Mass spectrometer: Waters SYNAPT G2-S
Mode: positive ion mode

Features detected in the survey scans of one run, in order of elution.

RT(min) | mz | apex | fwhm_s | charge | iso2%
6.60 | 795.357 | 2.3e3 | 7 | - | -
6.60 | 581.287 | 2.2e3 | 6 | - | -
6.60 | 431.241 | 2.0e3 | 9 | - | -
6.60 | 577.282 | 1.8e3 | 15 | - | -
6.62 | 453.239 | 6.8e3 | 8 | - | -
6.62 | 462.234 | 6.3e3 | 14 | - | -
6.62 | 555.312 | 6.0e3 | 9 | - | -
6.62 | 597.249 | 4.3e3 | 12 | - | -
6.62 | 538.251 | 4.1e3 | 17 | - | -
6.62 | 401.212 | 3.9e3 | 8 | - | -
6.62 | 402.176 | 3.8e3 | 8 | - | -
6.62 | 245.113 | 3.8e3 | 11 | - | -
6.62 | 463.229 | 3.6e3 | 17 | - | -
6.62 | 555.247 | 3.3e3 | 11 | - | -
6.62 | 452.903 | 3.3e3 | 5 | - | -
6.62 | 312.156 | 3.2e3 | 12 | - | -
6.62 | 469.203 | 3.1e3 | 7 | - | -
6.62 | 367.198 | 2.8e3 | 11 | - | -
6.62 | 432.242 | 2.8e3 | 29 | - | -
6.62 | 676.320 | 2.6e3 | 4 | - | -
6.62 | 434.218 | 2.4e3 | 5 | - | -
6.62 | 427.159 | 2.3e3 | 6 | - | -
6.62 | 749.351 | 2.1e3 | 7 | - | -
6.63 | 514.252 | 7.7e3 | 11 | - | -
6.63 | 267.168 | 7.7e3 | 7 | - | -
6.63 | 343.169 | 7.5e3 | 6 | 3 | -
6.63 | 409.193 | 7.0e3 | 20 | - | -
6.63 | 278.102 | 6.3e3 | 5 | - | -
6.63 | 452.228 | 5.7e3 | 6 | - | -
6.63 | 344.182 | 4.9e3 | 19 | - | -
6.63 | 468.193 | 4.9e3 | 7 | - | -
6.63 | 464.207 | 4.9e3 | 8 | - | -
6.63 | 365.180 | 4.7e3 | 23 | - | -
6.63 | 518.245 | 4.4e3 | 6 | - | -
6.63 | 691.376 | 3.8e3 | 4 | - | -
6.63 | 546.274 | 3.6e3 | 12 | - | -
6.63 | 451.229 | 3.5e3 | 4 | - | -
6.63 | 619.301 | 3.5e3 | 23 | - | -
6.63 | 533.266 | 3.0e3 | 8 | - | -
6.63 | 471.258 | 2.7e3 | 11 | - | -
6.63 | 484.226 | 2.6e3 | 5 | - | -
6.63 | 346.436 | 2.6e3 | 4 | - | -
6.63 | 341.175 | 2.4e3 | 9 | - | -
6.63 | 292.129 | 2.4e3 | 4 | - | -
6.63 | 497.740 | 2.2e3 | 6 | - | -
6.63 | 420.208 | 2.2e3 | 6 | - | -
6.65 | 675.284 | 7.9e3 | 5 | - | -
6.65 | 601.293 | 6.3e3 | 8 | - | -
6.65 | 629.308 | 6.3e3 | 6 | - | -
6.65 | 589.285 | 5.8e3 | 13 | - | -
6.65 | 439.216 | 5.7e3 | 5 | - | -
6.65 | 393.726 | 5.0e3 | 7 | - | -
6.65 | 595.275 | 4.2e3 | 17 | - | -
6.65 | 885.536 | 4.2e3 | 4 | - | -
6.65 | 295.820 | 3.6e3 | 4 | - | -
6.65 | 588.297 | 3.1e3 | 7 | - | -
6.65 | 394.721 | 2.6e3 | 12 | - | -
6.65 | 885.701 | 2.6e3 | 4 | - | -
6.67 | 460.312 | 8.5e3 | 6 | - | -
6.67 | 699.845 | 7.7e3 | 6 | 2 | -
6.67 | 424.213 | 7.0e3 | 10 | - | -
6.67 | 423.712 | 6.4e3 | 8 | - | -
6.67 | 334.139 | 6.2e3 | 5 | - | -
6.67 | 573.264 | 5.1e3 | 8 | - | -
6.67 | 507.267 | 5.0e3 | 6 | - | -
6.67 | 472.250 | 4.3e3 | 12 | - | -
6.67 | 530.240 | 4.2e3 | 6 | - | -
6.67 | 271.105 | 3.5e3 | 6 | - | -
6.67 | 482.287 | 3.2e3 | 5 | - | -
6.67 | 535.253 | 3.1e3 | 8 | - | -
6.67 | 597.306 | 3.0e3 | 5 | - | -
6.67 | 436.230 | 2.8e3 | 4 | - | -
6.67 | 471.206 | 2.5e3 | 8 | - | -
6.67 | 359.265 | 2.4e3 | 8 | - | -
6.67 | 390.173 | 2.0e3 | 10 | - | -
6.67 | 130.059 | 2.0e3 | 5 | - | -
6.68 | 523.753 | 7.3e3 | 6 | - | -
6.68 | 361.205 | 6.2e3 | 8 | 3 | -
6.68 | 380.546 | 5.2e3 | 5 | - | -
6.68 | 373.205 | 4.3e3 | 13 | - | -
6.68 | 169.134 | 4.1e3 | 5 | - | -
6.68 | 647.316 | 3.4e3 | 6 | - | -
6.68 | 527.253 | 3.1e3 | 19 | - | -
6.70 | 366.214 | 4.9e3 | 5 | - | -
6.70 | 494.225 | 4.8e3 | 37 | - | -
6.70 | 916.371 | 4.3e3 | 12 | 1 | -
6.70 | 356.187 | 4.1e3 | 8 | - | -
6.70 | 456.747 | 4.1e3 | 4 | 2 | -
6.70 | 491.210 | 4.0e3 | 8 | - | -
6.70 | 571.258 | 4.0e3 | 10 | - | -
6.70 | 468.243 | 4.0e3 | 7 | - | -
6.70 | 590.290 | 3.9e3 | 7 | - | -
6.70 | 576.280 | 3.6e3 | 17 | - | -
6.70 | 521.258 | 3.2e3 | 10 | - | -
6.70 | 577.287 | 3.2e3 | 9 | - | -
6.70 | 114.037 | 2.9e3 | 6 | - | -
6.70 | 522.269 | 2.9e3 | 5 | - | -
6.70 | 517.246 | 2.7e3 | 9 | - | -
6.70 | 687.329 | 2.7e3 | 13 | - | -
6.70 | 681.308 | 2.6e3 | 7 | - | -
6.70 | 176.081 | 2.5e3 | 4 | - | -
6.70 | 497.265 | 2.0e3 | 6 | - | -
6.72 | 496.175 | 8.4e3 | 8 | - | -
6.72 | 988.392 | 7.9e3 | 6 | 1 | -
6.72 | 376.192 | 7.1e3 | 5 | - | -
6.72 | 550.270 | 5.5e3 | 9 | - | -
6.72 | 445.236 | 5.3e3 | 8 | - | -
6.72 | 540.260 | 5.1e3 | 19 | - | -
6.72 | 450.764 | 5.0e3 | 4 | - | -
6.72 | 305.157 | 4.8e3 | 6 | - | -
6.72 | 529.262 | 4.5e3 | 10 | - | -
6.72 | 496.230 | 4.5e3 | 8 | - | -
6.72 | 489.249 | 4.0e3 | 9 | - | -
6.72 | 503.252 | 3.6e3 | 9 | - | -
6.72 | 218.079 | 3.3e3 | 10 | - | -
6.72 | 662.326 | 3.3e3 | 8 | - | -
6.72 | 464.239 | 3.2e3 | 11 | - | -
6.72 | 624.295 | 3.1e3 | 7 | - | -
6.72 | 568.248 | 3.1e3 | 23 | - | -
6.72 | 456.232 | 2.8e3 | 9 | - | -
6.72 | 396.182 | 2.6e3 | 12 | - | -
6.72 | 620.292 | 2.2e3 | 14 | - | -
6.74 | 528.768 | 7.8e3 | 5 | - | -
6.74 | 643.307 | 5.6e3 | 9 | 1 | -
6.74 | 528.517 | 5.6e3 | 5 | - | -
6.74 | 372.165 | 5.3e3 | 4 | - | -
6.74 | 603.299 | 4.4e3 | 20 | - | -
6.74 | 710.838 | 4.4e3 | 5 | 2 | -
6.74 | 459.234 | 4.2e3 | 21 | - | -
6.74 | 429.204 | 4.2e3 | 13 | - | -
6.74 | 563.785 | 4.1e3 | 5 | - | -
6.74 | 457.711 | 4.0e3 | 9 | - | -
6.74 | 482.233 | 3.5e3 | 11 | - | -
6.74 | 429.237 | 3.3e3 | 8 | - | -
6.74 | 704.355 | 3.3e3 | 17 | - | -
6.74 | 587.289 | 3.1e3 | 12 | - | -
6.74 | 611.277 | 3.0e3 | 13 | - | -
6.74 | 494.251 | 2.8e3 | 7 | - | -
6.74 | 631.298 | 2.4e3 | 7 | - | -
6.74 | 328.186 | 2.2e3 | 9 | - | -
6.74 | 503.277 | 2.2e3 | 9 | - | -
6.75 | 314.120 | 7.8e3 | 7 | - | -
6.75 | 455.211 | 7.7e3 | 15 | - | -
6.75 | 450.212 | 6.2e3 | 6 | - | -
6.75 | 285.121 | 5.9e3 | 6 | - | -
6.75 | 914.421 | 5.8e3 | 8 | - | -
6.75 | 575.302 | 5.6e3 | 8 | - | -
6.75 | 515.230 | 5.3e3 | 11 | 1 | -
6.75 | 304.129 | 4.1e3 | 5 | - | -
6.75 | 473.231 | 3.9e3 | 8 | - | -
6.75 | 468.712 | 3.2e3 | 7 | - | -
6.75 | 574.262 | 2.8e3 | 5 | - | -
6.78 | 329.641 | 8.4e3 | 5 | - | -
6.78 | 437.221 | 7.4e3 | 5 | - | -
6.78 | 385.724 | 6.1e3 | 5 | - | -
6.78 | 215.139 | 5.7e3 | 15 | - | -
6.78 | 513.254 | 3.4e3 | 10 | - | -
6.78 | 627.298 | 3.2e3 | 8 | - | -
6.78 | 383.197 | 2.9e3 | 12 | - | -
6.78 | 618.298 | 2.9e3 | 12 | - | -
6.78 | 683.296 | 1.9e3 | 8 | - | -
6.80 | 532.260 | 6.6e3 | 18 | - | -
6.80 | 844.404 | 5.8e3 | 4 | - | -
6.80 | 435.202 | 5.7e3 | 11 | - | -
6.80 | 697.245 | 5.2e3 | 4 | - | -
6.80 | 498.250 | 4.8e3 | 12 | - | -
6.80 | 541.271 | 4.6e3 | 10 | - | -
6.80 | 866.385 | 4.6e3 | 7 | - | -
6.80 | 341.184 | 4.1e3 | 11 | - | -
6.80 | 436.219 | 3.8e3 | 5 | - | -
6.80 | 345.213 | 3.6e3 | 9 | - | -
6.80 | 430.221 | 3.1e3 | 12 | - | -
6.80 | 650.317 | 3.0e3 | 8 | - | -
6.80 | 569.288 | 2.9e3 | 7 | - | -
6.82 | 476.245 | 7.6e3 | 9 | - | -
6.82 | 554.244 | 6.8e3 | 7 | - | -
6.82 | 518.280 | 6.0e3 | 14 | - | -
6.82 | 507.755 | 4.9e3 | 9 | - | -
6.82 | 387.223 | 4.5e3 | 13 | - | -
6.82 | 668.302 | 4.4e3 | 16 | - | -
6.82 | 453.237 | 4.2e3 | 12 | - | -
6.82 | 245.098 | 4.1e3 | 6 | - | -
6.82 | 506.219 | 3.9e3 | 7 | - | -
6.82 | 438.224 | 3.8e3 | 10 | - | -
6.82 | 484.244 | 3.7e3 | 10 | - | -
6.82 | 633.301 | 3.7e3 | 13 | - | -
6.82 | 649.310 | 3.6e3 | 14 | - | -
6.82 | 508.250 | 3.4e3 | 7 | - | -
6.82 | 260.197 | 3.0e3 | 7 | - | -
6.82 | 508.762 | 2.7e3 | 8 | - | -
6.83 | 480.252 | 8.3e3 | 8 | - | -
6.83 | 474.269 | 7.9e3 | 5 | - | -
6.83 | 583.269 | 7.1e3 | 16 | - | -
6.83 | 498.770 | 6.9e3 | 5 | - | -
6.83 | 564.273 | 4.9e3 | 12 | - | -
6.83 | 401.204 | 4.8e3 | 15 | - | -
6.83 | 1014.496 | 4.8e3 | 4 | - | -
6.83 | 773.340 | 4.7e3 | 4 | - | -
6.83 | 615.300 | 4.0e3 | 15 | - | -
6.83 | 458.226 | 4.0e3 | 15 | - | -
